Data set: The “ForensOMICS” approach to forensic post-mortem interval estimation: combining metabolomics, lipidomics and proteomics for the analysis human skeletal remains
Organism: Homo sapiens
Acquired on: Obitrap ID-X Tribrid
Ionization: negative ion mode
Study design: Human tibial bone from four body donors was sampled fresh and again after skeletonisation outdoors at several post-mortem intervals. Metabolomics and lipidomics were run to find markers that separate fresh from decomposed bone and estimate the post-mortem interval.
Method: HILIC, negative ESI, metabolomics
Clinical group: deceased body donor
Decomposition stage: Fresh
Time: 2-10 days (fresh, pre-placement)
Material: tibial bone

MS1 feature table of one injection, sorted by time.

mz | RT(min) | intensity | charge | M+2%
481.399 | 4.10 | 3.9e4 | 1 | -
479.384 | 4.10 | 3.1e4 | - | -
556.878 | 4.18 | 3.3e4 | - | -
793.165 | 4.22 | 1.0e5 | 1 | 106
691.501 | 4.22 | 5.4e4 | 1 | -
778.512 | 4.23 | 3.0e4 | - | -
918.171 | 4.23 | 2.7e4 | - | -
495.367 | 4.24 | 3.3e4 | - | -
411.219 | 4.25 | 3.2e4 | - | -
506.334 | 4.27 | 5.9e4 | 1 | -
619.307 | 4.30 | 4.1e4 | 1 | -
845.503 | 4.30 | 3.8e4 | 1 | -
828.513 | 4.30 | 3.1e4 | - | -
717.516 | 4.32 | 7.9e4 | 1 | -
361.124 | 4.35 | 4.8e4 | - | -
667.477 | 4.36 | 7.0e4 | 1 | -
724.809 | 4.39 | 3.9e4 | - | -
507.367 | 4.41 | 5.7e4 | 1 | -
584.824 | 4.49 | 2.9e4 | - | -
651.481 | 4.52 | 4.4e4 | - | -
693.492 | 4.55 | 1.4e5 | 1 | -
695.506 | 4.55 | 8.6e4 | - | -
1153.716 | 4.57 | 8.4e4 | 1 | 25
696.511 | 4.59 | 3.8e4 | - | -
369.084 | 4.59 | 3.5e4 | - | -
593.404 | 4.60 | 1.1e5 | 1 | -
583.375 | 4.60 | 3.4e4 | - | -
1136.707 | 4.61 | 3.2e4 | - | -
1135.703 | 4.64 | 4.0e4 | - | -
512.877 | 4.64 | 2.8e4 | - | -
495.302 | 4.66 | 6.9e4 | 1 | 31
573.317 | 4.66 | 5.8e4 | 1 | -
771.515 | 4.66 | 4.2e4 | - | -
779.553 | 4.66 | 3.8e4 | - | -
544.341 | 4.66 | 3.3e4 | 1 | -
710.482 | 4.66 | 3.2e4 | - | -
683.463 | 4.66 | 2.7e4 | - | -
755.565 | 4.67 | 2.8e4 | - | -
677.497 | 4.69 | 8.8e4 | - | -
461.341 | 4.70 | 3.8e4 | - | -
705.516 | 4.74 | 7.4e4 | 1 | -
1133.687 | 4.74 | 3.4e4 | 1 | -
636.459 | 4.74 | 3.0e4 | - | -
763.559 | 4.76 | 1.1e5 | 1 | 24
461.304 | 4.78 | 5.6e4 | 1 | -
1119.709 | 4.78 | 4.5e4 | 1 | -
1165.716 | 4.78 | 3.9e4 | 1 | -
678.500 | 4.84 | 4.0e4 | - | -
871.650 | 4.85 | 3.5e4 | - | -
561.486 | 4.88 | 3.8e4 | - | -
432.359 | 4.88 | 3.5e4 | - | -
497.338 | 4.89 | 5.8e4 | 1 | 37
524.357 | 4.89 | 5.4e4 | 1 | -
621.344 | 4.89 | 3.8e4 | - | -
505.330 | 4.92 | 1.3e5 | 1 | 11
495.302 | 4.92 | 4.5e4 | - | -
735.527 | 4.92 | 3.4e4 | 1 | -
522.320 | 4.94 | 2.9e4 | - | -
491.248 | 4.94 | 2.7e4 | - | -
637.430 | 4.97 | 3.6e4 | 1 | -
792.796 | 5.05 | 2.9e4 | - | -
761.542 | 5.06 | 6.3e4 | 1 | -
523.362 | 5.07 | 4.9e4 | 1 | -
401.923 | 5.08 | 3.8e4 | - | -
445.220 | 5.10 | 4.2e4 | - | -
458.420 | 5.10 | 3.1e4 | - | -
867.183 | 5.18 | 1.1e5 | 1 | 99
575.466 | 5.18 | 2.9e4 | - | -
991.188 | 5.19 | 5.7e4 | 1 | 71
889.661 | 5.19 | 2.9e4 | 1 | -
495.301 | 5.29 | 1.4e5 | 1 | 34
522.321 | 5.29 | 5.2e4 | 1 | -
985.463 | 5.29 | 2.9e4 | - | -
563.502 | 5.29 | 2.8e4 | - | -
855.506 | 5.30 | 1.3e5 | 1 | -
923.493 | 5.30 | 8.4e4 | 1 | -
659.507 | 5.30 | 4.5e4 | - | -
777.490 | 5.30 | 3.4e4 | - | -
1059.467 | 5.31 | 4.3e4 | 1 | -
709.503 | 5.32 | 3.7e4 | 1 | 37
771.496 | 5.32 | 3.5e4 | - | -
849.489 | 5.32 | 2.7e4 | - | -
991.480 | 5.33 | 5.3e4 | - | -
917.475 | 5.33 | 3.6e4 | - | -
535.383 | 5.34 | 3.8e4 | - | -
1179.732 | 5.37 | 1.3e5 | 1 | 32
669.492 | 5.38 | 1.3e5 | 1 | -
365.341 | 5.40 | 3.2e4 | - | -
1189.751 | 5.41 | 9.4e4 | 1 | -
687.480 | 5.42 | 3.5e4 | - | -
713.501 | 5.43 | 4.3e4 | - | -
797.511 | 5.43 | 3.4e4 | - | -
949.508 | 5.44 | 6.3e4 | 1 | -
686.525 | 5.44 | 3.6e4 | - | -
881.521 | 5.46 | 1.2e5 | 1 | 14
685.522 | 5.46 | 4.2e4 | - | -
1017.495 | 5.46 | 3.5e4 | 1 | -
1085.483 | 5.46 | 3.2e4 | - | -
383.144 | 5.46 | 3.2e4 | - | -
803.506 | 5.46 | 2.8e4 | 1 | -
